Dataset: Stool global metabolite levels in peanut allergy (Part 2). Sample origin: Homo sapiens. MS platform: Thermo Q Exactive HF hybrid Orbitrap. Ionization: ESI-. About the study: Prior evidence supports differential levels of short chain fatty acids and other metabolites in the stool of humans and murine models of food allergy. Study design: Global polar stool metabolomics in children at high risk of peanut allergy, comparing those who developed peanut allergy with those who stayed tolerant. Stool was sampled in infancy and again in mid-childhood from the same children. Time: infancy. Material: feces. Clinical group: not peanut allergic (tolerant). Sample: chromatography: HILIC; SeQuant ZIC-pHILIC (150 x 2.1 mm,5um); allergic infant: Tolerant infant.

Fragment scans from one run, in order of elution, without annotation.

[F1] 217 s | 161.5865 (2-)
264.1604(4%)
222.1125(4%)
181.1221(4%)
168.0661(18%)
161.5861(5%)
124.0753(4%)
115.0584(2%)
114.0552(100%)
112.0392(5%)
97.9996(5%)

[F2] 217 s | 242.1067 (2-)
425.2012(1%)
387.2554(2%)
343.1233(1%)
331.1933(1%)
242.1078(100%)
191.0373(1%)
152.9861(1%)
96.9591(21%)
95.9514(1%)
79.9564(2%)
59.0128(1%)

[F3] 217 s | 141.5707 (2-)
241.6080(3%)
224.1296(3%)
184.4895(3%)
182.9308(3%)
182.9133(4%)
180.1386(5%)
159.0780(4%)
155.0208(3%)
154.8240(4%)
132.7379(5%)
128.0341(22%)
122.3790(3%)
107.8847(3%)
99.0077(3%)
98.0232(3%)
96.0076(14%)
91.8444(3%)
86.3704(3%)
84.0441(14%)
83.6562(3%)
80.0255(3%)
79.8153(3%)
79.7793(3%)
77.9456(3%)
75.9030(3%)
74.0237(100%)
72.0078(15%)
67.5236(2%)
64.4194(3%)

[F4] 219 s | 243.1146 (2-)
427.2166(4%)
389.2703(1%)
345.1383(1%)
243.1149(100%)
114.0553(1%)
98.9550(1%)
96.9591(20%)
79.9563(2%)
59.0128(2%)

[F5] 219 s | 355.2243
355.2245(100%)
337.2142(58%)
293.2254(2%)
226.0960(3%)
208.1342(25%)
182.1054(2%)
145.0975(30%)
128.0708(3%)
96.0085(1%)

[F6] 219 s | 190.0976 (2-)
222.1490(4%)
178.1598(11%)
171.0770(8%)
114.0552(100%)
112.0394(3%)
96.9589(3%)
66.0336(4%)

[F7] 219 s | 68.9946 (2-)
68.9947(100%)

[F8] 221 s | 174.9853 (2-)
112.9847(100%)
68.9947(67%)

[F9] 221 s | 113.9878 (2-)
113.9879(11%)
69.9980(97%)
68.9947(100%)

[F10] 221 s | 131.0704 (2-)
131.0706(100%)
113.0598(3%)
85.0649(85%)
69.0336(9%)
68.9947(3%)

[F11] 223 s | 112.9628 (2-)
68.9947(100%)

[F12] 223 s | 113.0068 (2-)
68.9947(100%)

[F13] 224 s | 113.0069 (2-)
68.9947(100%)

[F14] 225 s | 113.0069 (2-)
68.9947(100%)

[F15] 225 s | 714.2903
714.2933(38%)
504.1659(29%)
503.1628(18%)
444.1468(9%)
443.1426(6%)
426.1317(5%)
425.1292(6%)
384.1236(19%)
383.1202(22%)
342.1131(28%)
341.1093(43%)
281.0889(7%)
263.0760(4%)
222.0698(8%)
221.0664(28%)
180.0591(9%)
179.0558(40%)
162.0482(23%)
161.0450(100%)
143.0342(12%)
119.0341(13%)
115.0394(4%)
113.0234(11%)
102.0267(8%)
101.0234(49%)
97.0285(19%)
89.0235(21%)
87.0073(4%)
85.0282(6%)
83.0130(8%)
74.0317(3%)
73.0285(30%)
72.0159(4%)
71.0128(32%)
69.0333(4%)
59.0128(39%)

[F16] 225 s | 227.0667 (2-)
209.1182(12%)
183.1387(100%)
97.9999(11%)

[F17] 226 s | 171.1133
171.1139(48%)
129.1025(37%)
112.0758(11%)
58.0288(100%)

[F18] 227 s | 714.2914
714.2922(40%)
504.1660(29%)
503.1623(17%)
444.1438(8%)
443.1394(7%)
426.1328(7%)
425.1264(5%)
384.1232(17%)
383.1196(21%)
342.1127(27%)
341.1094(42%)
281.0860(4%)
263.0762(6%)
222.0711(9%)
221.0664(27%)
180.0596(9%)
179.0557(39%)
162.0482(27%)
161.0450(100%)
143.0343(14%)
119.0340(13%)
115.0385(5%)
113.0236(11%)
102.0269(8%)
101.0234(48%)
98.0313(4%)
97.0284(17%)
89.0234(22%)
87.0073(4%)
85.0285(7%)
83.0130(9%)
74.0316(3%)
73.0285(32%)
71.0127(33%)
69.0332(4%)
59.0127(41%)

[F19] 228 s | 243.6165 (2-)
428.2209(2%)
243.6168(100%)
155.2010(1%)
98.9548(1%)
96.9592(15%)
79.9561(1%)
59.0125(1%)

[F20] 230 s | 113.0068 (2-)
68.9947(100%)

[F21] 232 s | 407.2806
407.2812(100%)
69.0336(1%)

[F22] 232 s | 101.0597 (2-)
107.8854(1%)
101.0599(100%)
79.3865(1%)
77.9462(1%)
75.9794(1%)
75.9747(1%)
70.6997(1%)
60.9918(1%)
56.9945(3%)
54.1291(1%)

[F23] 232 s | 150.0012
150.0013(100%)

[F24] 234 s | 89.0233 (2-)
107.8841(2%)
106.5670(2%)
96.6749(2%)
89.0234(100%)
87.0076(2%)
86.3705(2%)
83.8636(2%)
83.8409(2%)
83.8349(2%)
83.7486(2%)
83.7429(2%)
80.2408(2%)
80.1524(2%)
77.9504(2%)
76.7898(2%)
76.7854(2%)
76.7321(2%)
76.7276(2%)
76.7074(3%)
76.7025(2%)
76.6555(2%)
73.4984(2%)
73.4755(2%)
71.8314(2%)
71.0124(2%)
70.7035(2%)
70.4476(2%)
70.3118(2%)
64.8572(2%)
61.8801(1%)
61.0757(2%)
58.9402(2%)

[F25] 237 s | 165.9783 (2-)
165.9786(100%)
148.0479(12%)
134.0062(19%)
120.0525(2%)
102.0341(2%)
79.9564(6%)
72.9920(1%)
57.9746(10%)

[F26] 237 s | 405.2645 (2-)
405.2657(100%)
300.3741(1%)
123.0804(1%)
82.9705(1%)

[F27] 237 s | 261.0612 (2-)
425.1647(1%)
300.3717(1%)
261.0624(100%)
114.0548(1%)
96.9591(24%)
80.9641(4%)
79.9563(10%)

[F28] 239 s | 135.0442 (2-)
146.9643(13%)
138.5729(13%)
135.0444(27%)
133.0255(19%)
121.7957(21%)
118.6574(13%)
101.5588(13%)
100.9073(15%)
96.6003(18%)
92.0162(17%)
91.0545(100%)
87.9632(14%)
83.8658(16%)
76.6774(18%)
76.6724(16%)
70.4981(15%)
70.4723(18%)
64.4194(15%)
54.5197(13%)

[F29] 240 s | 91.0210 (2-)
93.0004(75%)
91.0211(19%)
75.9611(5%)
74.9898(100%)
59.9662(11%)

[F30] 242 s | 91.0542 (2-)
93.0004(67%)
75.9612(4%)
74.9898(100%)
59.9662(11%)
